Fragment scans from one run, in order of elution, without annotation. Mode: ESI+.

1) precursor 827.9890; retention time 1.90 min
strong (>30%): 825.972
medium (5-30%): 167.887 295.160 300.008 432.461 551.968 567.088 592.974 598.492 604.056 609.203 654.652 664.194 673.143 693.940 699.171 769.096 778.735 788.105 791.052 805.751 818.979

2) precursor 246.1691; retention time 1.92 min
strong (>30%): 132.023 187.092 246.169
medium (5-30%): 96.977 127.036 134.994 204.115 207.131 244.202

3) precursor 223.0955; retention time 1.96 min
strong (>30%): 223.094
medium (5-30%): 131.001 133.165 138.055 144.113 159.968 162.044 166.020 166.066 171.121 174.990 180.071 182.975 202.045 202.988 205.996 221.086

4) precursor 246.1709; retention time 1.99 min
strong (>30%): 246.170
medium (5-30%): 101.959 114.090 132.026 135.115 187.098 189.132 201.855 202.087 205.060 211.245 211.879 229.068 244.147 244.268

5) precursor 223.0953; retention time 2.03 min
strong (>30%): 151.941 159.966 166.025 182.988 189.109 214.147 223.094
medium (5-30%): 136.079 151.061 206.868 221.070

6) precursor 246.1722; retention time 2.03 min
strong (>30%): 197.980 246.169
medium (5-30%): 114.088 127.067 133.080 142.995 151.073 166.179 177.002 178.999 186.051 186.103 187.097 193.107 197.113 200.819 203.042 211.138 231.049
weak (<5%): 151.145

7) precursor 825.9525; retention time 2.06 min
strong (>30%): 825.961
medium (5-30%): 249.088 369.109 387.193 450.956 454.131 478.079 508.069 536.143 581.923 627.548 633.064 664.973 691.054 734.992 738.093 738.931 784.120 808.103 822.868 822.984 823.034

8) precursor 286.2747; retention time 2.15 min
strong (>30%): 129.099 140.104 159.000 164.069 164.164 165.070 171.110 185.084 188.071 203.115 215.974 241.028 241.065 242.086 243.236 247.088 261.032 265.978 266.023 269.210 284.297 286.279

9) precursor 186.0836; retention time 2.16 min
strong (>30%): 86.905 95.085 111.043 117.067 123.043 125.058 125.984 127.036 139.036 143.965 149.997 150.900 151.071 152.110 167.071 169.086 170.058 184.059
medium (5-30%): 109.056

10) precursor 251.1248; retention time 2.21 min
strong (>30%): 251.126
medium (5-30%): 103.007 113.961 115.051 117.067 160.192 169.130 182.055 204.081 209.110 217.108 229.020 232.087 249.072

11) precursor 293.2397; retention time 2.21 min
strong (>30%): 139.040 147.048 160.132 167.068 179.066 180.074 190.069 208.147 218.000 227.019 227.151 230.088 235.090 238.993 241.109 257.092 259.128 260.068 272.108 274.078 279.229 291.085

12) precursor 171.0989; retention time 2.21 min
strong (>30%): 111.006 151.027 169.084 171.099
medium (5-30%): 97.126 100.987 109.060 119.045 141.055 142.052 151.958 154.127 169.046

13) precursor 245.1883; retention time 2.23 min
strong (>30%): 101.059 199.130 211.127 243.131 245.188
medium (5-30%): 80.868 91.052 129.040 132.099 153.089 155.060 169.044 186.951 189.992 197.130 207.129 211.100 212.146 225.113 229.142 243.236

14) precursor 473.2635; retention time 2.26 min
strong (>30%): 112.076 136.080 209.049 241.137 269.109 280.129 285.158 290.149 301.136 311.130 328.208 360.144 392.229 396.137 436.086 455.247 456.233 457.148 464.474 470.205 471.186 473.260

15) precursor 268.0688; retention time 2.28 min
strong (>30%): 136.079 167.071 169.127 171.017 182.098 209.090 223.137 227.211 237.080 239.144 249.100 250.125 259.071 265.144 266.117 266.205
medium (5-30%): 78.968 89.957 144.936 232.958 239.215 265.712

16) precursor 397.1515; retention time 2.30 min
strong (>30%): 113.891 397.146
medium (5-30%): 151.037 166.983 186.965 199.085 201.053 226.117 228.114 249.113 264.050 270.083 304.075 346.146 350.075 357.212 363.132 363.156 395.136 395.167 395.195 395.425

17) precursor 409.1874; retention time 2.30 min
strong (>30%): 164.049 184.069 196.011 201.120 209.072 216.088 243.056 247.128 254.155 268.072 297.878 299.188 315.986 323.158 330.708 333.151 341.231 365.179 369.048 377.267 390.139 407.137

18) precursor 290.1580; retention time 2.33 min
strong (>30%): 120.081 122.146 123.039 124.039 141.021 147.031 159.000 159.023 160.134 165.088 175.080 186.929 188.085 198.959 213.161 230.139 231.079 244.035 255.187 273.222 274.226 275.163

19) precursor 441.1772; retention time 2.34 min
strong (>30%): 441.172
medium (5-30%): 103.059 110.066 183.031 201.039 239.075 241.139 249.229 270.050 284.048 298.933 311.168 327.138 354.155 363.081 381.030 401.184 405.064 423.105 438.241 439.210 439.248

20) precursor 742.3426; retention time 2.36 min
strong (>30%): 135.001 263.042 263.081 271.065 355.116 387.138 394.780 409.188 441.166 447.228 461.139 501.156 501.202 517.117 575.116 659.110 664.342 687.689 726.460 727.329 739.023 742.340

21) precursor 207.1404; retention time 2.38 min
strong (>30%): 76.035 106.016 109.102 120.083 125.092 132.110 135.080 147.086 186.954 189.132 207.139
medium (5-30%): 137.018 173.055

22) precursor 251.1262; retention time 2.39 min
strong (>30%): 232.078 251.125
medium (5-30%): 79.990 92.993 117.058 119.080 179.060 194.085 204.027 207.111 207.146 217.108 217.146 235.105 249.116

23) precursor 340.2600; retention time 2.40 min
strong (>30%): 81.022 114.093 137.051 155.167 181.036 187.019 197.963 212.009 274.213 294.726 296.979 322.250 328.082 340.256
medium (5-30%): 118.952 120.900 145.068 219.106 248.956 275.114 294.067 316.906

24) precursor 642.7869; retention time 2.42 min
strong (>30%): 175.064 181.042 240.136 277.134 314.152 340.166 369.147 371.656 409.176 415.257 418.219 469.235 482.205 504.241 528.200 562.760 597.242 624.232 625.227 639.233 639.726 642.780

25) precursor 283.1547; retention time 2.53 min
strong (>30%): 181.082 182.058 184.034 221.085 227.073 236.077 251.083 265.139 281.137
medium (5-30%): 103.063 110.974 121.102 131.003 133.082 153.123 164.080 193.093 214.139 236.162 242.083 250.062 261.237

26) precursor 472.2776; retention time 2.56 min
strong (>30%): 455.247 456.248
medium (5-30%): 108.048 139.046 151.105 164.120 173.079 175.104 177.108 228.172 239.144 241.099 295.085 305.164 317.069 339.202 367.195 368.216 379.141 385.183 401.124 457.263

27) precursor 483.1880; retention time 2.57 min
strong (>30%): 315.129 481.266 483.182
medium (5-30%): 149.062 153.052 159.139 168.063 226.006 228.042 237.114 265.141 271.134 299.130 309.689 310.151 347.147 359.163 387.044 412.730 439.100 473.248 480.175

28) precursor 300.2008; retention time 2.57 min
strong (>30%): 300.200
medium (5-30%): 110.978 159.058 191.112 191.146 193.143 194.149 195.029 202.105 203.070 205.103 209.090 209.112 215.040 221.111 227.095 241.136 245.127 249.072 257.253 258.255 285.140

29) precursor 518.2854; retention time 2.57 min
strong (>30%): 177.111 283.160 334.155 463.257 499.265 500.275 516.299
medium (5-30%): 99.044 127.039 143.061 247.113 248.018 296.817 307.102 362.092 365.128 481.017 481.232 495.959 515.986 516.764 518.290

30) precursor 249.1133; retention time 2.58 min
strong (>30%): 249.112
medium (5-30%): 113.060 129.078 135.082 146.043 153.066 156.068 158.069 159.076 161.058 170.113 188.087 198.830 199.012 201.092 203.064 204.077 208.035 208.083 225.089 232.066 232.154

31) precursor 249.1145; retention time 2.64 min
strong (>30%): 157.091 195.101 211.100 231.118 249.114
medium (5-30%): 115.062 117.073 139.074 144.056 145.058 149.142 149.926 167.112 191.107 193.063 201.107 203.096 204.081 213.112 214.203 215.112 224.098

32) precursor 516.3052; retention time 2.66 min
strong (>30%): 305.169 499.274 500.285 516.302
medium (5-30%): 97.032 133.082 177.111 181.050 201.129 212.264 217.108 221.129 222.033 229.083 236.985 373.088 437.234 449.748 455.252 499.338 503.307 514.446

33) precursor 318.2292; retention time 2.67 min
strong (>30%): 109.104 119.089 130.075 145.015 151.069 158.031 161.093 167.089 199.131 226.096 229.017 253.128 261.102 273.114 276.211 283.161 287.129 299.152 301.157 310.098 316.137 318.232

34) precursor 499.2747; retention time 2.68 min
strong (>30%): 137.056 499.280
medium (5-30%): 99.044 153.049 181.047 181.066 199.092 208.819 214.112 215.144 232.054 238.185 267.158 271.096 363.236 383.138 386.191 388.078 442.292 453.728 464.213 497.160

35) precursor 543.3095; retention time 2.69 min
strong (>30%): 133.092 135.034 167.071 175.040 181.053 183.050 189.090 219.141 267.157 276.039 296.118 323.111 349.062 383.068 455.234 498.488 499.884 504.263 510.494 541.194 541.779 543.310

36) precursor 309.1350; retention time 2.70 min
strong (>30%): 94.096 115.141 130.007 149.101 155.100 181.066 233.122 243.106 249.119 249.176 251.998 263.080 263.106 266.120 278.059 290.059 291.079 299.060 306.189 307.158 307.210 309.131

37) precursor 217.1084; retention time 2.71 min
strong (>30%): 111.043 173.080 217.106
medium (5-30%): 99.044 101.059 105.126 129.051 144.847 146.072 154.948 155.069 158.073 165.093 171.069 174.061 174.084 174.991 183.099 185.059 199.096 199.130 215.051

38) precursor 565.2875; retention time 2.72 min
strong (>30%): 565.281
medium (5-30%): 125.023 130.066 176.079 195.123 198.129 205.086 220.094 267.164 301.094 339.135 432.159 448.196 461.011 476.145 483.000 492.291 559.978 562.155 562.986 563.153 563.201

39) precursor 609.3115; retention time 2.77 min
strong (>30%): 607.230 609.309
medium (5-30%): 113.066 129.898 150.055 214.118 223.140 237.108 249.113 251.121 297.030 297.161 307.116 309.135 441.104 495.803 507.145 522.685 589.352 589.552 597.222 606.223

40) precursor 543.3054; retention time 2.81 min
strong (>30%): 177.112 181.047 219.096 305.158 325.082 349.194 541.253 543.299
medium (5-30%): 134.092 200.057 239.153 246.060 255.101 267.160 296.132 325.139 340.122 344.108 480.506 498.490 526.507 541.327

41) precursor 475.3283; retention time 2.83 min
strong (>30%): 475.324
medium (5-30%): 75.973 91.120 120.081 129.101 218.071 246.750 282.103 299.060 305.062 325.707 334.133 345.128 424.026 437.225 451.180 461.737 462.859
weak (<5%): 147.011 151.037 301.146 451.007

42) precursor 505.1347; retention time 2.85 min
strong (>30%): 505.129
medium (5-30%): 137.021 165.060 219.062 237.007 266.085 267.154 273.028 275.140 279.120 311.000 333.104 341.107 341.158 371.119 381.189 432.109 469.450 485.777 499.746 503.193 503.258

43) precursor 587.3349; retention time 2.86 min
strong (>30%): 349.194 587.331
medium (5-30%): 116.935 125.061 133.085 155.085 162.097 169.122 175.096 200.103 215.089 221.141 265.034 270.826 305.093 305.160 308.104 368.123 420.252 506.003 534.883 583.783

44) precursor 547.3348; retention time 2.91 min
strong (>30%): 133.085 179.074 181.054 184.097 197.080 484.292 508.850 545.198 547.329
medium (5-30%): 127.036 210.973 230.130 241.143 267.147 307.157 309.202 321.129 326.170 329.312 371.219 391.351 440.248

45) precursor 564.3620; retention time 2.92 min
strong (>30%): 547.334 548.314 564.358
medium (5-30%): 133.089 159.096 171.108 181.047 184.037 198.045 223.152 233.080 252.055 265.159 305.138 308.160 313.186 459.542 521.971 540.988 543.096 548.373 561.154

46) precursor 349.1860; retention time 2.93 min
strong (>30%): 108.050 125.055 185.121 186.125 197.116 207.074 209.121 219.124 226.063 236.942 237.092 263.158 281.071 316.679 317.151 324.132 329.140 338.198 338.703 347.094 347.148 349.186

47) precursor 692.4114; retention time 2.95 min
strong (>30%): 675.381 692.401
medium (5-30%): 120.080 139.043 143.118 245.139 258.049 265.167 294.108 309.198 343.094 363.175 375.067 594.831 601.163 631.370 646.585 676.378 677.387 689.234 690.305 690.802

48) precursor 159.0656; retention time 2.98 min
strong (>30%): 138.024 155.000 159.066
medium (5-30%): 99.109 116.980 138.069 157.079

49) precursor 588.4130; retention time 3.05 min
strong (>30%): 588.411
medium (5-30%): 122.067 124.065 209.080 211.080 267.156 281.174 293.126 307.151 313.088 319.121 325.169 328.175 364.117 476.197 491.064 497.142 510.121 517.103 533.230 554.289 586.242

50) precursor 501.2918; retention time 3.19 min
strong (>30%): 133.085 490.763 498.258 501.287
medium (5-30%): 175.051 195.124 219.121 265.102 311.172 316.188 337.192 349.189 441.142 448.255 479.771 483.175 483.482 494.802 495.285 498.224 499.261 499.684

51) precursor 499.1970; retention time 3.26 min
strong (>30%): 499.196
medium (5-30%): 125.063 146.840 181.039 208.101 271.101 312.092 317.169 361.176 382.259 390.179 425.672 445.227 445.706 448.230 455.269 475.676 486.286 492.799 496.202 496.695 497.159

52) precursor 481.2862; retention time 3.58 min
strong (>30%): 137.060 155.093 166.023 243.168 255.012 285.163 299.177 320.181 339.146 404.727 417.222 436.260 446.142 446.718 479.236 479.268 481.281
medium (5-30%): 133.084 223.125 297.102 395.211 436.751

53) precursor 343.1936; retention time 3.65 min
strong (>30%): 93.068 95.087 121.064 128.983 151.034 171.097 177.095 193.100 213.126 221.108 229.165 233.043 239.129 248.121 265.131 283.150 289.178 297.171 307.182 311.168 316.701 341.184

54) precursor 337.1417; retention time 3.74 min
strong (>30%): 132.926 155.070 197.046 197.113 207.065 207.091 223.054 239.101 268.075 277.094 296.146 319.206 321.143 325.807 330.038 332.150 335.178
medium (5-30%): 181.018 244.996 335.217

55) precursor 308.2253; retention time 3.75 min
strong (>30%): 122.061 124.099 132.101 147.074 147.107 159.078 167.039 179.940 193.135 211.074 211.181 231.942 245.148 251.124 253.175 258.859 274.058 290.202 291.149 291.200 293.197 306.262

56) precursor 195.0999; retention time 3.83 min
strong (>30%): 195.097
medium (5-30%): 109.099 133.101 135.075 154.036 163.031 174.988

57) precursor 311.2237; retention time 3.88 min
strong (>30%): 95.048 127.076 149.096 193.158 224.104 250.100 259.167 275.197 293.214 294.139 305.076 309.164
medium (5-30%): 91.061 141.099 143.083 155.095 160.084 161.103 192.853 212.160 235.138 237.135

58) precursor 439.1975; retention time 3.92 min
strong (>30%): 124.083 177.116 226.075 309.170 386.320 414.758 437.287
medium (5-30%): 161.088 223.137 240.068 243.149 246.975 254.139 259.096 273.107 296.080 367.089 384.136 401.060 401.096 419.184 437.237

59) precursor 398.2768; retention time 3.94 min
strong (>30%): 398.275
medium (5-30%): 139.071 165.055 167.071 171.074 171.110 191.121 215.206 253.143 275.087 295.181 303.229 306.086 317.895 336.162 344.264 359.148 362.228 365.219 381.197 396.165 396.217

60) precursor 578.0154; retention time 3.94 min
strong (>30%): 124.076 132.076 177.112 183.002 199.126 221.139 235.789 243.149 244.162 250.116 265.160 280.161 323.179 364.865 394.906 463.801 557.348 563.336 572.913 575.317 576.306 578.009

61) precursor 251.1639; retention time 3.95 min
strong (>30%): 249.153 251.163
medium (5-30%): 93.072 109.062 121.100 123.114 127.110 129.153 146.949 163.072 189.129 191.165 198.978 205.089 225.038 227.100 233.115 233.160 235.096 235.126 247.041 249.105

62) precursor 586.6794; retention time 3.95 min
strong (>30%): 102.070 133.083 205.077 205.146 237.108 243.159 254.136 298.153 356.227 360.129 371.108 376.228 447.287 481.244 547.339 556.339 568.335 583.267 584.538 584.634 585.009 586.688

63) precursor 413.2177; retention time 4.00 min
strong (>30%): 378.261 413.215
medium (5-30%): 110.980 119.093 129.090 143.099 167.109 179.063 209.152 303.198 320.986 327.095 344.183 353.186 355.105 378.099 395.240 396.007 406.210 411.229 411.236 411.276

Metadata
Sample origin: Homo sapiens
Mass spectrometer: maXis
Study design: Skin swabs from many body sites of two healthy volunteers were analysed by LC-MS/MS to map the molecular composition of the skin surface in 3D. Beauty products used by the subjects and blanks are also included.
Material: skin swab
Data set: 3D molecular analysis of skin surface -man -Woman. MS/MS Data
